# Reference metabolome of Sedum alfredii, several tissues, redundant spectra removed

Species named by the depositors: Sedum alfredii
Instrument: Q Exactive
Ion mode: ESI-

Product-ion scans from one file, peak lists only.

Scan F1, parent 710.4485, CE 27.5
61.9883 = 100

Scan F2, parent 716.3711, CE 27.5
61.9883 = 100

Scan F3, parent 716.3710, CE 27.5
61.9883 = 100

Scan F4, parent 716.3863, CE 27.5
61.9883 = 100

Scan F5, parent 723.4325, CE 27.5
209.1181 = 100
277.2170 = 77
227.1287 = 11
253.0927 = 9
278.2204 = 8
210.1215 = 7
83.0502 = 4
59.0138 = 4
163.1129 = 3
71.0138 = 3
235.0822 = 3

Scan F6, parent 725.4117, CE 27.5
185.1182 = 100
725.4114 = 98
277.2171 = 28
59.0138 = 7
61.9883 = 7
209.1182 = 7
186.1218 = 5
71.0138 = 4
101.0244 = 4
253.0934 = 4
278.2202 = 4
279.2320 = 4
89.0243 = 3

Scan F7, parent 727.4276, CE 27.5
171.1027 = 100
277.2171 = 49
59.0138 = 13
253.0928 = 6
278.2205 = 5
172.1060 = 5
407.1918 = 4

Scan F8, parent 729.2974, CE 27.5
219.1025 = 100
175.1127 = 54
159.0815 = 13
160.0894 = 12
220.1058 = 7
173.0970 = 6
176.1162 = 4
133.1022 = 3

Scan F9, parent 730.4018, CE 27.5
61.9883 = 100

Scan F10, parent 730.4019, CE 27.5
61.9883 = 100

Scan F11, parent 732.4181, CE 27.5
61.9883 = 100

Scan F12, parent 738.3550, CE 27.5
61.9883 = 100

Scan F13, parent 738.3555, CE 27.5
61.9883 = 100

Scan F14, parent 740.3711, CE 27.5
61.9883 = 100

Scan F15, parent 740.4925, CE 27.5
61.9883 = 100

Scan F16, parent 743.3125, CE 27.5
243.1599 = 100
285.1706 = 59
197.1546 = 17
225.1494 = 17
59.0138 = 17
244.1633 = 8
286.1740 = 5

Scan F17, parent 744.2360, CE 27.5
61.9883 = 100

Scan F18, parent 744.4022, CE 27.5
61.9883 = 100

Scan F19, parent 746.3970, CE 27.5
61.9883 = 100
683.4007 = 20
125.0972 = 8
187.0974 = 7
684.4053 = 5

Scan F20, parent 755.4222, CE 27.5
277.2171 = 100
169.1234 = 55
171.1028 = 17
61.9883 = 14
709.4162 = 13
59.0137 = 12
727.4296 = 9
278.2207 = 8
755.4244 = 8
253.0936 = 5
513.3079 = 4
728.4251 = 4
71.0137 = 3

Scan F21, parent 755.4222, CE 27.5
169.1234 = 100
277.2173 = 67
171.1026 = 28
61.9883 = 15
709.4150 = 15
727.4276 = 11
59.0138 = 10
405.2132 = 8
235.0828 = 7
253.0934 = 6
278.2202 = 6
755.4254 = 6
728.4294 = 4
170.1268 = 4
710.4201 = 4

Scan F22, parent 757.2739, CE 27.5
116.9287 = 100
99.9258 = 10
117.9288 = 6

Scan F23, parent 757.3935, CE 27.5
61.9883 = 100
757.3890 = 68
277.2173 = 47
225.1131 = 32
88.9880 = 25
721.4141 = 21
207.1044 = 18
59.0139 = 15
268.9315 = 14
394.9588 = 13
262.1165 = 13
137.0844 = 12
53.9655 = 11

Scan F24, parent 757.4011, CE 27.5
171.1026 = 100
289.1809 = 30
307.1914 = 27
59.0137 = 14
61.9883 = 11
253.0923 = 8
209.1180 = 6
172.1059 = 4
245.1910 = 4

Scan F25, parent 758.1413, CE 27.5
651.1564 = 100
283.0248 = 100
285.0403 = 81
255.0297 = 50
489.1038 = 46
284.0313 = 28
446.0837 = 16
652.1597 = 16
447.0931 = 12
227.0352 = 12
286.0455 = 8
531.1124 = 7
490.1054 = 5
193.0505 = 4
256.0346 = 4
134.0374 = 4
71.0137 = 4
369.0831 = 4

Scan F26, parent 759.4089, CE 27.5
61.9883 = 100
209.1183 = 63
277.2173 = 48
71.0138 = 39
171.1026 = 32
279.2337 = 29
759.4097 = 23
227.1288 = 18
199.0981 = 7
207.1024 = 6
253.0928 = 6
215.1286 = 6
445.2064 = 6
70.0045 = 6
278.2199 = 6
172.1055 = 6
201.1128 = 5
70.0005 = 5
59.0138 = 4
216.1311 = 4
606.3299 = 3
225.1131 = 3

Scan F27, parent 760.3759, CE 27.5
61.9883 = 100

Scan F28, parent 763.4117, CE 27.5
243.1599 = 100
285.1706 = 62
225.1494 = 19
59.0138 = 18
197.1546 = 17
244.1631 = 7
286.1739 = 6
175.0973 = 4

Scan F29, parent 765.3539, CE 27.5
88.9880 = 100
60.9930 = 19
89.0244 = 12
61.9883 = 3

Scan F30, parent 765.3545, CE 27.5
88.9881 = 100
60.9931 = 18
89.0244 = 16

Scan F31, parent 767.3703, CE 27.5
88.9880 = 100
60.9931 = 17
89.0244 = 10

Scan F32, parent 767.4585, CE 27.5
211.1339 = 100
277.2172 = 74
59.0138 = 14
253.0925 = 6
278.2205 = 6
447.2219 = 6
212.1378 = 5
61.9883 = 5
183.1392 = 4
235.0818 = 3

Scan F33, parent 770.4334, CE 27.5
61.9883 = 100

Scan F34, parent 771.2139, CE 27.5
219.1025 = 100
175.1127 = 54
159.0816 = 11
160.0894 = 11
220.1057 = 8
173.0971 = 5
176.1161 = 4

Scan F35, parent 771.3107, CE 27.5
116.9286 = 100
99.9258 = 10
117.0194 = 6
117.9287 = 5
73.0294 = 3

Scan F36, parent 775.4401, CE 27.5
61.9883 = 100
99.9260 = 5
116.9284 = 5
194.0875 = 5
382.4446 = 5
654.0369 = 5
661.9461 = 5
213.2242 = 5
394.0446 = 5
78.0944 = 4

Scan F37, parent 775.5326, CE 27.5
61.9883 = 100

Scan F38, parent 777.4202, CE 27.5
277.2174 = 100
209.1185 = 58
777.4220 = 31
61.9883 = 29
201.1129 = 26
227.1289 = 25
253.0932 = 12
235.0819 = 12
723.4290 = 11
278.2194 = 9
513.3035 = 8
463.2152 = 7
225.1126 = 7
697.4243 = 6
445.2099 = 6
669.9023 = 6
59.0136 = 6
440.4261 = 5
210.1195 = 5
73.8775 = 5
437.2006 = 5
448.8281 = 5
61.9909 = 5
146.9049 = 4

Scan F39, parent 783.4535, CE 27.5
209.1181 = 100
277.2171 = 61
227.1287 = 25
253.0924 = 9
278.2204 = 7
210.1216 = 6
59.0138 = 4
83.0503 = 4

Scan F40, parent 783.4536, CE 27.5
277.2172 = 100
209.1182 = 68
227.1288 = 14
278.2208 = 10
253.0925 = 9
235.0823 = 6
59.0138 = 5
210.1212 = 5
71.0137 = 3
